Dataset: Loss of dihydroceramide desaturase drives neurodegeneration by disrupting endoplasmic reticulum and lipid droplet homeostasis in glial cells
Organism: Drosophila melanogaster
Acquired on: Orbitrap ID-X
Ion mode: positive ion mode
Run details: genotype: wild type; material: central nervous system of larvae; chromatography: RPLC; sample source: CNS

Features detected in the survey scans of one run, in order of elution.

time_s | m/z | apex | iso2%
205 | 336.311 | 7.7e4 | -
205 | 304.300 | 7.4e4 | -
205 | 748.557 | 7.2e4 | -
205 | 759.552 | 6.9e4 | -
205 | 742.811 | 6.9e4 | -
205 | 647.436 | 6.3e4 | -
205 | 448.291 | 6.3e4 | -
205 | 808.757 | 6.2e4 | -
205 | 1056.791 | 5.8e4 | -
205 | 485.388 | 5.4e4 | -
205 | 660.489 | 5.4e4 | -
205 | 425.367 | 5.4e4 | -
205 | 1321.775 | 5.3e4 | -
205 | 515.367 | 5.3e4 | -
205 | 1138.703 | 5.3e4 | -
205 | 1254.737 | 5.1e4 | -
205 | 526.431 | 4.2e4 | -
205 | 671.499 | 4.2e4 | -
205 | 678.479 | 4.1e4 | -
205 | 541.731 | 4.0e4 | -
205 | 704.515 | 4.0e4 | -
205 | 203.081 | 3.9e4 | -
205 | 801.739 | 3.9e4 | -
205 | 715.526 | 3.9e4 | -
206 | 647.448 | 1.6e5 | -
206 | 603.411 | 1.5e5 | 16
206 | 384.347 | 1.5e5 | -
206 | 258.279 | 8.6e4 | -
206 | 720.526 | 4.9e4 | -
206 | 1320.683 | 3.9e4 | -
206 | 757.774 | 1.1e5 | -
206 | 643.364 | 5.4e4 | -
207 | 1298.700 | 4.6e4 | -
207 | 578.873 | 3.9e4 | -
209 | 660.505 | 8.1e4 | -
209 | 590.426 | 6.7e4 | -
209 | 646.489 | 2.2e5 | -
209 | 770.809 | 2.2e5 | -
209 | 632.473 | 1.2e5 | 12
209 | 603.422 | 1.1e5 | -
209 | 764.793 | 1.0e5 | -
209 | 198.953 | 9.6e4 | -
209 | 1078.772 | 9.0e4 | -
209 | 453.221 | 8.6e4 | -
209 | 478.293 | 8.6e4 | -
209 | 779.757 | 5.9e4 | -
209 | 271.917 | 5.1e4 | -
209 | 273.955 | 4.5e4 | -
209 | 1298.700 | 4.0e4 | -
209 | 599.455 | 3.9e4 | -
213 | 924.791 | 2.4e5 | -
213 | 588.828 | 2.0e5 | -
213 | 242.917 | 1.5e5 | -
213 | 268.104 | 1.4e5 | -
213 | 1100.754 | 1.4e5 | -
213 | 397.993 | 1.3e5 | -
213 | 880.827 | 1.3e5 | -
213 | 203.086 | 1.2e5 | -
213 | 1122.736 | 1.2e5 | -
213 | 222.029 | 1.2e5 | -
213 | 198.953 | 9.6e4 | -
213 | 962.738 | 9.0e4 | -
213 | 940.756 | 8.8e4 | -
213 | 408.893 | 8.0e4 | -
213 | 1123.830 | 7.5e4 | -
213 | 984.720 | 7.1e4 | -
213 | 1145.811 | 5.6e4 | -
213 | 1160.683 | 5.5e4 | -
213 | 694.780 | 5.3e4 | -
213 | 203.081 | 5.1e4 | -
213 | 1254.734 | 5.1e4 | -
213 | 277.927 | 5.1e4 | -
213 | 724.966 | 4.8e4 | -
213 | 449.811 | 4.4e4 | -
213 | 1321.775 | 4.2e4 | -
213 | 794.979 | 4.2e4 | -
213 | 1320.680 | 4.1e4 | -
213 | 1166.700 | 3.9e4 | -
213 | 552.885 | 3.9e4 | -
213 | 918.774 | 3.9e4 | -
214 | 588.447 | 1.5e5 | -
214 | 546.400 | 1.4e5 | -
214 | 520.340 | 1.1e5 | -
214 | 559.395 | 1.0e5 | -
214 | 598.453 | 7.6e4 | -
214 | 925.885 | 7.1e4 | -
214 | 369.200 | 5.8e4 | -
214 | 396.332 | 5.1e4 | -
214 | 616.177 | 4.6e4 | -
214 | 718.531 | 4.0e4 | -
214 | 616.478 | 9.6e4 | -
214 | 281.295 | 7.1e4 | -
216 | 502.374 | 1.3e5 | -
216 | 516.366 | 8.7e4 | -
216 | 516.412 | 6.9e4 | -
216 | 545.424 | 8.7e4 | -
218 | 453.221 | 6.8e4 | -
218 | 488.391 | 4.1e4 | -
218 | 544.421 | 2.9e5 | -
218 | 572.452 | 1.5e5 | -
218 | 515.369 | 8.7e4 | -
218 | 359.207 | 4.3e4 | -
218 | 472.380 | 4.9e4 | -
219 | 198.953 | 8.6e4 | -
219 | 704.863 | 2.0e5 | -
219 | 566.846 | 1.8e5 | -
219 | 225.207 | 7.1e4 | -
219 | 1276.718 | 4.0e4 | -
219 | 674.505 | 6.9e4 | -
219 | 810.686 | 5.3e4 | -
220 | 500.395 | 2.8e5 | 6
220 | 465.261 | 1.9e5 | 8
220 | 471.343 | 5.1e4 | -
220 | 486.379 | 4.3e4 | -
221 | 528.426 | 1.8e5 | -
221 | 315.180 | 1.1e5 | -
222 | 458.348 | 1.5e5 | -
222 | 630.479 | 9.8e4 | -
222 | 472.343 | 6.3e4 | -
222 | 472.389 | 5.7e4 | -
222 | 373.295 | 4.0e4 | -
223 | 484.400 | 2.4e5 | 10
223 | 421.235 | 8.4e4 | -
223 | 427.316 | 4.1e4 | -
223 | 271.154 | 2.2e5 | -
223 | 414.322 | 7.2e4 | -
223 | 426.322 | 6.2e4 | -
223 | 356.288 | 5.8e4 | -
225 | 355.284 | 2.7e5 | -
225 | 478.293 | 1.1e5 | -
225 | 586.453 | 1.1e5 | -
225 | 227.128 | 1.0e5 | -
225 | 524.298 | 3.9e4 | -
226 | 382.295 | 6.8e4 | -
226 | 361.235 | 4.1e4 | -
227 | 330.337 | 9.7e4 | -
227 | 426.358 | 1.9e5 | -
227 | 412.342 | 9.9e4 | -
227 | 427.265 | 5.2e4 | -
228 | 1280.782 | 4.3e4 | -
228 | 640.393 | 2.9e5 | -
230 | 542.426 | 1.3e5 | 5
230 | 363.220 | 5.9e4 | -
230 | 1279.779 | 5.3e4 | -
230 | 570.458 | 4.4e4 | -
234 | 526.431 | 6.2e4 | -
234 | 499.404 | 4.3e4 | -
235 | 498.400 | 1.7e5 | -
235 | 326.378 | 8.2e4 | -
236 | 285.335 | 1.0e5 | -
236 | 454.374 | 1.5e5 | 5
236 | 482.405 | 9.3e4 | -
236 | 595.318 | 4.8e4 | -
238 | 355.284 | 7.2e4 | -
238 | 418.353 | 1.3e5 | -
239 | 354.337 | 1.3e5 | -
239 | 372.347 | 1.3e5 | -
239 | 417.405 | 5.5e4 | -
242 | 438.379 | 1.8e5 | 4
242 | 410.348 | 1.1e5 | -
242 | 810.558 | 4.0e4 | -
243 | 581.811 | 2.5e5 | -
245 | 394.353 | 1.6e5 | -
245 | 766.531 | 4.9e4 | 11
245 | 349.295 | 4.0e4 | -
247 | 395.356 | 3.8e4 | -
250 | 355.284 | 1.6e5 | -
250 | 419.356 | 9.5e4 | -
250 | 722.505 | 6.0e4 | 10
250 | 350.327 | 3.9e4 | -
256 | 592.327 | 1.0e5 | 8
256 | 634.374 | 6.1e4 | 14
256 | 678.479 | 5.8e4 | -
258 | 634.453 | 8.4e4 | 10
260 | 496.340 | 1.3e5 | -
261 | 522.356 | 3.9e4 | -
262 | 850.542 | 1.1e5 | 14
262 | 425.775 | 6.6e4 | -
263 | 590.426 | 7.7e4 | 10
268 | 546.400 | 7.1e4 | -
268 | 328.321 | 4.8e4 | -
268 | 644.494 | 3.9e4 | -
273 | 454.293 | 3.1e5 | 3
273 | 502.374 | 5.9e4 | -
273 | 600.468 | 5.1e4 | -
273 | 530.405 | 4.0e4 | -
276 | 556.442 | 6.3e4 | -
278 | 480.309 | 8.8e4 | -
282 | 512.416 | 7.7e4 | -
283 | 522.356 | 9.1e4 | 10
283 | 198.953 | 6.9e4 | -
286 | 496.421 | 5.6e4 | -
289 | 468.390 | 8.3e4 | -
292 | 464.341 | 1.2e5 | 7
292 | 478.356 | 8.1e4 | -
292 | 422.294 | 6.6e4 | -
293 | 452.395 | 6.9e4 | -
294 | 630.382 | 1.0e5 | -
294 | 424.363 | 5.7e4 | -
295 | 574.320 | 1.2e5 | 7
295 | 557.293 | 7.0e4 | -
296 | 644.398 | 3.0e5 | -
296 | 658.413 | 1.1e5 | 9
296 | 631.385 | 4.4e4 | -
297 | 360.363 | 4.3e4 | -
299 | 480.309 | 2.2e5 | 4
302 | 708.490 | 2.6e5 | -
302 | 444.332 | 2.6e5 | -
302 | 472.363 | 2.5e5 | -
302 | 405.847 | 2.2e5 | -
302 | 516.390 | 2.1e5 | -
302 | 757.775 | 1.9e5 | -
302 | 603.793 | 1.8e5 | -
302 | 428.337 | 1.6e5 | -
302 | 810.686 | 1.3e5 | -
302 | 560.416 | 1.3e5 | -
302 | 604.442 | 9.8e4 | -
302 | 465.904 | 9.6e4 | -
302 | 579.815 | 7.9e4 | -
302 | 531.408 | 7.8e4 | -
302 | 779.757 | 6.7e4 | -
302 | 400.306 | 6.1e4 | -
302 | 648.468 | 5.8e4 | -
302 | 626.869 | 5.4e4 | -
302 | 446.873 | 4.7e4 | -
302 | 312.920 | 4.3e4 | -
302 | 702.536 | 4.3e4 | -
302 | 694.780 | 4.2e4 | -
302 | 577.816 | 4.1e4 | -
302 | 377.236 | 3.9e4 | -
303 | 415.212 | 1.2e5 | -
303 | 502.317 | 9.1e4 | -
303 | 408.368 | 8.5e4 | -
303 | 316.212 | 4.7e4 | -
305 | 271.917 | 4.8e4 | -
306 | 644.495 | 4.6e4 | -
307 | 570.458 | 1.8e5 | 7
307 | 614.484 | 1.5e5 | -
307 | 210.134 | 8.8e4 | -
307 | 658.510 | 7.7e4 | -
307 | 253.239 | 7.5e4 | -
307 | 364.342 | 4.3e4 | -
307 | 548.386 | 4.0e4 | -
308 | 518.339 | 1.1e5 | -
308 | 1123.830 | 4.3e4 | -
309 | 475.297 | 3.0e5 | 4
309 | 562.402 | 2.1e5 | 7
309 | 492.324 | 1.8e5 | -
309 | 576.418 | 1.7e5 | 7
309 | 663.523 | 6.8e4 | -
309 | 600.468 | 6.4e4 | -
309 | 649.507 | 4.9e4 | -
309 | 526.314 | 4.1e4 | -
310 | 554.463 | 6.0e4 | -
311 | 526.431 | 2.4e5 | 6
311 | 336.326 | 5.0e4 | -
313 | 271.917 | 5.2e4 | -
313 | 406.855 | 4.7e4 | -
314 | 203.086 | 7.4e4 | -
314 | 556.442 | 5.3e4 | -
317 | 482.405 | 2.0e5 | -
317 | 510.437 | 1.0e5 | -
319 | 512.416 | 6.0e4 | -
322 | 421.353 | 4.2e4 | -
323 | 466.410 | 1.7e5 | 6
325 | 225.207 | 2.2e5 | -
325 | 210.134 | 9.5e4 | -
325 | 496.421 | 4.7e4 | -
328 | 597.333 | 9.3e4 | -
328 | 786.775 | 9.3e4 | -
328 | 377.326 | 8.2e4 | -
328 | 808.757 | 5.9e4 | -
328 | 962.739 | 5.8e4 | -
328 | 483.409 | 5.6e4 | -
328 | 690.458 | 4.4e4 | -
328 | 984.721 | 4.4e4 | -
328 | 718.489 | 7.6e4 | -
331 | 422.384 | 2.4e5 | -
331 | 438.379 | 1.8e5 | -
331 | 402.394 | 6.0e4 | -
331 | 452.395 | 5.1e4 | -
331 | 446.384 | 4.7e4 | -
331 | 1138.702 | 4.0e4 | -
332 | 378.358 | 1.1e5 | -
332 | 394.353 | 7.8e4 | -
332 | 424.363 | 4.9e4 | -
335 | 336.326 | 8.8e4 | -
335 | 399.395 | 4.6e4 | -
337 | 408.368 | 5.5e4 | -
337 | 339.289 | 4.6e4 | -
338 | 399.310 | 5.6e4 | -
338 | 357.300 | 3.9e4 | -
338 | 203.086 | 8.2e4 | -
340 | 446.384 | 5.0e4 | -
346 | 427.321 | 1.1e5 | -
346 | 623.349 | 7.7e4 | -
350 | 539.351 | 5.6e4 | -
352 | 352.321 | 1.7e5 | -
352 | 439.426 | 5.1e4 | -
352 | 335.295 | 3.8e4 | -
352 | 203.086 | 7.4e4 | -
353 | 581.811 | 1.7e5 | -
353 | 406.855 | 3.9e4 | -
355 | 781.982 | 2.4e5 | -
355 | 521.657 | 1.0e5 | -
355 | 968.754 | 7.6e4 | -
355 | 969.848 | 6.8e4 | -
355 | 1144.718 | 5.2e4 | -
357 | 463.131 | 1.6e5 | 19
357 | 508.189 | 1.2e5 | 19
357 | 314.342 | 1.0e5 | -
357 | 371.101 | 7.0e4 | -
357 | 480.157 | 5.0e4 | -
357 | 297.083 | 4.9e4 | -
357 | 223.064 | 4.2e4 | -
358 | 299.062 | 5.2e4 | -
358 | 445.120 | 4.5e4 | 19
360 | 574.317 | 1.4e5 | -
360 | 382.368 | 9.1e4 | -
360 | 589.327 | 8.3e4 | -
360 | 397.201 | 6.3e4 | -
360 | 645.390 | 6.0e4 | -
364 | 352.321 | 7.9e4 | -
364 | 1100.754 | 6.3e4 | -
364 | 1123.830 | 3.9e4 | -
364 | 610.810 | 1.1e5 | -
364 | 792.791 | 1.1e5 | -
364 | 448.291 | 9.4e4 | -
364 | 203.086 | 7.7e4 | -
364 | 1144.718 | 6.2e4 | -
364 | 1122.736 | 5.8e4 | -
364 | 704.516 | 5.3e4 | -
364 | 274.274 | 4.6e4 | -
364 | 496.421 | 4.4e4 | -
364 | 990.736 | 4.3e4 | -
364 | 456.828 | 4.2e4 | -
364 | 1160.684 | 4.2e4 | -
365 | 757.775 | 5.9e4 | -
365 | 408.893 | 4.7e4 | -
368 | 430.389 | 4.9e4 | -
376 | 650.439 | 6.3e4 | -
376 | 399.411 | 6.3e4 | -
376 | 400.379 | 4.2e4 | -
379 | 225.207 | 6.5e4 | -
380 | 271.917 | 1.8e5 | -
380 | 406.855 | 1.6e5 | -
380 | 582.818 | 5.6e4 | -
380 | 289.928 | 4.1e4 | -
381 | 312.944 | 4.4e4 | -
384 | 464.358 | 6.5e4 | -
385 | 492.390 | 1.1e5 | -
390 | 374.363 | 2.6e5 | -
390 | 720.526 | 4.7e4 | -
393 | 431.384 | 4.3e4 | -
397 | 676.500 | 4.9e4 | -
398 | 608.392 | 1.9e5 | -
398 | 515.351 | 1.2e5 | 6
398 | 385.288 | 7.6e4 | -
399 | 609.396 | 6.2e4 | -
401 | 482.324 | 1.5e5 | -
402 | 581.811 | 1.9e5 | -
402 | 476.358 | 6.2e4 | -
403 | 381.300 | 1.1e5 | -
403 | 546.437 | 5.6e4 | -
403 | 503.369 | 4.9e4 | -
403 | 632.473 | 4.7e4 | -
403 | 441.321 | 4.4e4 | -
407 | 450.379 | 4.9e4 | -
408 | 406.855 | 2.9e5 | -
408 | 312.944 | 1.2e5 | -
408 | 582.818 | 9.9e4 | -
408 | 289.928 | 9.4e4 | -
408 | 293.899 | 9.3e4 | -
408 | 287.889 | 6.7e4 | -
408 | 371.842 | 4.9e4 | -
416 | 1318.661 | 1.2e5 | 29
416 | 203.086 | 8.7e4 | -
416 | 695.359 | 8.7e4 | 28
416 | 659.287 | 8.0e4 | -
416 | 282.906 | 8.0e4 | -
416 | 752.441 | 6.5e4 | 10
416 | 360.363 | 5.0e4 | -
418 | 702.494 | 1.9e5 | -
418 | 674.463 | 1.3e5 | 9
431 | 225.207 | 4.1e4 | -
433 | 541.367 | 6.5e4 | -
433 | 476.395 | 5.3e4 | -
441 | 354.337 | 1.8e5 | -
441 | 336.326 | 9.7e4 | -
441 | 399.395 | 8.9e4 | -
442 | 441.442 | 4.2e4 | -
450 | 441.442 | 5.2e4 | -
450 | 253.239 | 5.0e4 | -
451 | 399.395 | 2.1e5 | -
451 | 354.337 | 2.5e5 | 4
451 | 336.326 | 2.1e5 | 3
451 | 530.348 | 7.1e4 | -
451 | 319.300 | 4.4e4 | -
453 | 376.319 | 5.6e4 | -
454 | 415.237 | 1.2e5 | -
